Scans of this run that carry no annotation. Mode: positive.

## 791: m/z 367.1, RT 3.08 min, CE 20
{322.1, 235},{332.1, 137},{349.1, 254},{350.1, 388},{351.1, 100},{367.1, 999}

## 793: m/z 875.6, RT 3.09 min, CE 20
{89.1, 225},{103.1, 121},{109.1, 105},{115.1, 91},{133.1, 190},{147.1, 165},{149.1, 106},{271.2, 999},{272.3, 205},{289.3, 116},{357.3, 310},{375.3, 113},{393.3, 91},{465.3, 309},{466.3, 119},{467.3, 172},{482.4, 93},{599.5, 336},{600.5, 167},{601.5, 280},{602.5, 105},{603.5, 312}

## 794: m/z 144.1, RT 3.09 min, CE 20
{126.1, 999}

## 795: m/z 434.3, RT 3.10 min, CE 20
{76.0, 382},{119.1, 422},{153.1, 218},{171.1, 248},{229.1, 816},{257.2, 775},{341.3, 201},{383.2, 223},{397.2, 361},{401.2, 382},{415.2, 195},{416.3, 999},{417.3, 324},{434.3, 219}

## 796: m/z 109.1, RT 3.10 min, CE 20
{109.1, 999}

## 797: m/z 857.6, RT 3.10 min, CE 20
{89.1, 723},{103.1, 425},{117.1, 197},{133.1, 511},{147.1, 435},{191.1, 394},{271.2, 953},{357.3, 999},{358.3, 340},{375.3, 350},{465.3, 401},{569.3, 208},{577.5, 669},{578.5, 258}

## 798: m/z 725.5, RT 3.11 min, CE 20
{73.0, 85},{87.0, 102},{87.1, 97},{89.1, 435},{101.1, 122},{101.1, 89},{103.1, 360},{129.1, 125},{133.1, 402},{145.1, 82},{147.1, 243},{177.1, 139},{191.1, 144},{205.1, 98},{333.2, 999},{334.2, 215}

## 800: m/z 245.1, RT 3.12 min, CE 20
{67.1, 61},{69.1, 79},{71.1, 119},{79.1, 137},{81.1, 175},{93.1, 48},{95.1, 123},{95.1, 401},{96.1, 51},{101.0, 51},{105.1, 88},{107.1, 68},{113.1, 342},{123.0, 110},{123.1, 999},{124.1, 92},{141.1, 420},{141.1, 158},{149.1, 74},{151.1, 330},{159.1, 337},{169.1, 176},{177.1, 167},{187.1, 162},{195.1, 130},{213.1, 120},{227.1, 150}

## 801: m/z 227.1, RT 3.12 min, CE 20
{79.1, 207},{81.1, 505},{95.1, 942},{114.1, 290},{123.1, 999},{151.1, 231},{227.1, 233}

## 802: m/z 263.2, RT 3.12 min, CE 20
{79.1, 104},{81.1, 177},{95.1, 401},{105.1, 97},{113.1, 77},{123.1, 999},{124.1, 80},{141.1, 88},{141.1, 134},{151.1, 328},{152.1, 47},{159.1, 58},{169.1, 195},{187.1, 134},{227.1, 178},{232.0, 51}

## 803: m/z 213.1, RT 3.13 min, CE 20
{89.1, 999},{93.1, 88},{107.1, 95},{107.1, 70},{133.1, 428},{177.1, 64},{195.1, 371},{198.2, 77}

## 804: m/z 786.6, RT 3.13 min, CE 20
{87.0, 58},{87.1, 69},{89.1, 339},{101.1, 49},{103.1, 200},{117.1, 76},{133.1, 264},{147.1, 124},{177.1, 104},{191.1, 126},{301.1, 129},{302.1, 56},{357.3, 999},{358.3, 225},{375.3, 201},{376.3, 69},{786.6, 211}

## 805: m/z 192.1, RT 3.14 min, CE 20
{81.1, 216},{89.1, 423},{109.1, 252},{111.0, 163},{128.1, 999},{137.1, 304},{155.1, 158},{173.1, 125}

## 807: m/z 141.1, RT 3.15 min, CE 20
{67.1, 384},{79.1, 411},{81.1, 751},{95.1, 517},{126.1, 999}

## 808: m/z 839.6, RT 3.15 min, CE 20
{87.0, 242},{89.1, 753},{101.1, 225},{101.1, 275},{103.1, 689},{133.1, 661},{147.1, 359},{301.1, 222},{357.3, 295},{447.3, 231},{448.3, 999},{577.5, 276},{839.6, 325}

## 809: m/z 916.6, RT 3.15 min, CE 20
{89.1, 153},{103.1, 166},{133.1, 155},{147.1, 169},{159.1, 166},{271.2, 619},{416.3, 999},{417.3, 307},{434.3, 891},{435.3, 225},{465.3, 172},{471.2, 160},{898.6, 161}

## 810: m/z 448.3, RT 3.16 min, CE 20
{76.0, 155},{169.1, 176},{171.1, 170},{227.1, 222},{229.2, 793},{257.2, 759},{309.3, 357},{337.3, 250},{355.3, 358},{397.2, 228},{411.2, 485},{415.2, 290},{416.3, 824},{429.3, 295},{430.3, 151},{434.3, 233},{448.3, 999}

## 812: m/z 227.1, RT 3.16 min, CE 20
{79.1, 193},{81.1, 428},{95.1, 748},{105.1, 313},{123.1, 999},{124.1, 136},{141.1, 164},{151.1, 244},{169.1, 142},{227.1, 282}

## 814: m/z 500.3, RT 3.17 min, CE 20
{69.1, 68},{81.1, 271},{85.0, 72},{93.1, 162},{95.1, 413},{105.1, 105},{107.1, 307},{109.1, 532},{113.0, 81},{119.1, 231},{121.1, 409},{123.1, 220},{133.1, 117},{135.1, 270},{141.0, 172},{147.1, 200},{149.1, 430},{159.0, 91},{159.1, 144},{161.1, 260},{163.2, 311},{173.1, 58},{175.2, 153},{177.2, 149},{189.2, 121},{201.2, 113},{203.2, 118},{215.2, 235},{231.2, 67},{271.2, 999},{272.3, 220},{289.3, 193},{291.3, 88},{464.3, 96},{465.3, 110},{467.3, 71}

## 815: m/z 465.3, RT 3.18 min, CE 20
{69.1, 105},{81.1, 250},{85.0, 136},{93.1, 172},{95.1, 235},{105.1, 92},{107.1, 318},{109.1, 385},{113.0, 165},{119.1, 174},{121.1, 302},{123.1, 244},{135.1, 256},{137.1, 87},{141.0, 142},{147.1, 108},{149.1, 418},{159.0, 161},{161.1, 239},{163.2, 273},{173.1, 99},{175.2, 106},{177.2, 93},{187.1, 97},{189.2, 125},{201.2, 169},{215.2, 130},{271.2, 999},{272.3, 194},{289.3, 188},{291.3, 126},{412.3, 77},{429.3, 96},{430.3, 145},{448.3, 104},{465.3, 127}

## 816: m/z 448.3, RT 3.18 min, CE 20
{123.1, 112},{137.1, 97},{171.1, 142},{227.1, 136},{229.2, 459},{230.2, 100},{243.2, 144},{257.2, 492},{258.2, 131},{309.3, 362},{337.3, 137},{341.3, 98},{355.3, 271},{373.3, 164},{397.2, 190},{411.2, 312},{415.2, 149},{416.3, 462},{429.3, 116},{430.3, 184},{434.3, 184},{448.3, 999}

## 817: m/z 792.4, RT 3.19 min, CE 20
{87.0, 398},{87.1, 237},{89.1, 999},{101.1, 215},{103.1, 638},{115.1, 252},{129.1, 208},{133.1, 727},{145.1, 198},{147.1, 426},{159.1, 213},{177.1, 234},{191.1, 409},{205.1, 212}

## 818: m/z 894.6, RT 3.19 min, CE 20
{89.1, 94},{103.1, 85},{109.1, 95},{121.1, 99},{133.1, 102},{147.1, 60},{149.1, 102},{163.2, 71},{215.2, 57},{271.2, 720},{272.3, 138},{289.3, 113},{291.3, 70},{416.3, 159},{434.3, 111},{448.3, 70},{464.3, 142},{465.3, 272},{466.3, 92},{467.3, 163},{482.3, 165},{483.3, 81},{500.3, 999},{501.3, 291},{502.3, 175},{892.6, 114},{894.6, 62}

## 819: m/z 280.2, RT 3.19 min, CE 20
{79.1, 109},{81.1, 181},{85.0, 181},{95.1, 248},{121.1, 187},{123.1, 999},{138.1, 89},{141.1, 110},{151.1, 308},{156.1, 86},{169.1, 193},{187.1, 225},{225.1, 108},{227.1, 462},{243.1, 116},{245.1, 172}

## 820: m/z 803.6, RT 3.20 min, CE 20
{73.0, 168},{87.0, 226},{87.1, 219},{89.1, 999},{101.1, 289},{101.1, 296},{103.1, 455},{115.1, 203},{117.1, 244},{133.1, 799},{147.1, 505},{159.1, 210},{177.1, 227},{191.1, 281},{301.1, 188},{367.1, 198},{410.3, 276},{471.2, 171}

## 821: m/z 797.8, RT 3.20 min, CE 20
{87.0, 240},{87.1, 258},{89.1, 999},{101.1, 280},{101.1, 234},{103.1, 658},{115.1, 211},{133.1, 717},{145.1, 183},{147.1, 394},{159.1, 286},{161.1, 175},{177.1, 313},{191.1, 428},{235.2, 236},{301.1, 186},{315.1, 676},{367.1, 375},{795.6, 196}

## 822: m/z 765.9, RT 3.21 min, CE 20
{73.0, 128},{87.0, 165},{87.1, 157},{89.1, 999},{101.1, 134},{101.1, 204},{103.1, 362},{131.1, 112},{133.1, 576},{147.1, 516},{177.1, 195},{191.1, 220},{205.1, 108},{235.2, 125},{333.2, 634},{334.2, 110},{763.5, 121},{765.5, 131}

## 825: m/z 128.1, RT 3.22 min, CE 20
{70.1, 999},{100.1, 865}

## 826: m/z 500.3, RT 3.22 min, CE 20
{81.1, 337},{93.1, 151},{95.1, 426},{105.1, 106},{107.1, 325},{109.1, 542},{113.0, 93},{119.1, 233},{121.1, 437},{123.1, 213},{133.1, 115},{135.1, 280},{137.1, 67},{141.0, 167},{147.1, 189},{149.1, 398},{159.0, 126},{159.1, 119},{161.1, 236},{163.2, 263},{173.1, 63},{175.2, 148},{177.2, 129},{187.2, 65},{189.2, 107},{201.2, 101},{203.2, 95},{215.2, 230},{231.2, 94},{271.2, 999},{272.3, 219},{289.3, 171},{291.3, 101},{464.3, 102},{465.3, 85},{467.3, 61}

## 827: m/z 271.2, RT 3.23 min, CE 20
{67.1, 104},{69.1, 168},{79.1, 119},{81.1, 407},{93.1, 161},{95.1, 625},{105.1, 228},{107.1, 237},{109.1, 181},{119.1, 188},{121.1, 135},{123.1, 999},{123.1, 117},{133.1, 107},{151.1, 280},{161.1, 107},{163.2, 120},{169.1, 255},{187.1, 188},{255.2, 172},{271.3, 571}

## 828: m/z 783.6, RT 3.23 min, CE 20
{87.0, 98},{87.1, 110},{89.1, 435},{103.1, 179},{115.1, 114},{129.1, 95},{133.1, 293},{147.1, 194},{177.1, 108},{191.1, 77},{299.1, 76},{301.1, 305},{302.1, 73},{333.2, 95},{334.2, 71},{357.3, 999},{358.3, 269},{375.3, 239}

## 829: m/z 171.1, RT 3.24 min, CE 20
{67.1, 385},{79.1, 450},{81.1, 530},{88.0, 242},{95.1, 999},{97.1, 310},{105.1, 276},{107.1, 350},{123.1, 417},{153.1, 229}

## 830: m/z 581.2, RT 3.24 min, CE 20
{169.1, 104},{187.1, 242},{283.1, 103},{286.1, 237},{295.1, 168},{297.1, 71},{299.1, 999},{300.1, 67},{581.3, 478}

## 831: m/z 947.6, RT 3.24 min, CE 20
{89.1, 46},{271.2, 93},{448.3, 999},{449.3, 310},{450.3, 57},{465.3, 92},{500.3, 94},{585.3, 63},{947.6, 86}

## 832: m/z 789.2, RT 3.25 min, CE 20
{73.0, 184},{73.1, 138},{87.0, 181},{87.1, 131},{89.1, 999},{101.1, 139},{101.1, 188},{103.1, 454},{115.1, 166},{117.1, 157},{133.1, 639},{145.1, 183},{147.1, 271},{177.1, 237},{191.1, 224},{357.3, 545},{358.3, 492},{786.6, 344},{787.6, 157}

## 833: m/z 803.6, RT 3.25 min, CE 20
{87.0, 178},{87.1, 399},{89.1, 999},{101.1, 222},{101.1, 206},{103.1, 551},{133.1, 757},{145.1, 193},{147.1, 419},{177.1, 289},{191.1, 354},{301.1, 203},{410.3, 261}

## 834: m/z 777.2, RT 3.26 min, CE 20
{87.0, 160},{89.1, 999},{101.1, 159},{103.1, 566},{117.1, 154},{129.1, 141},{131.1, 137},{133.1, 621},{145.1, 143},{147.1, 387},{159.1, 159},{177.1, 224},{191.1, 226},{333.2, 404},{777.6, 159}

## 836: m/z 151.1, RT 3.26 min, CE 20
{67.1, 129},{89.1, 147},{93.1, 153},{95.1, 271},{105.1, 221},{109.1, 207},{110.1, 148},{123.1, 999},{124.1, 125},{128.1, 160},{151.1, 136}

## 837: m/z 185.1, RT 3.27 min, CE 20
{67.1, 105},{79.1, 145},{81.1, 186},{95.1, 476},{98.1, 450},{100.1, 81},{105.1, 180},{123.1, 677},{125.1, 132},{126.1, 999},{143.1, 125},{151.1, 175},{169.1, 91},{185.1, 74}

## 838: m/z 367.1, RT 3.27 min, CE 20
{290.1, 113},{294.1, 116},{304.1, 217},{322.1, 713},{323.1, 133},{332.1, 298},{349.1, 823},{350.1, 569},{351.1, 121},{367.1, 999}

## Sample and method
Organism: Homo sapiens
Acquired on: Bruker Impact II QqTOF
Study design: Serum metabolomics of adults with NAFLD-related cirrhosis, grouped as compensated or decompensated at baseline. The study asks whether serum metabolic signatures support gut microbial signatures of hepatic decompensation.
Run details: method: HILIC; SeQuant ZIC-pHILIC Column; Bruker Impact II QqTOF; clinical group: compensated NAFLD-related cirrhosis; material: serum; chromatography: HILIC; SeQuant ZIC-pHILIC Column
Dataset: Cirrhosis-related metabolomics study
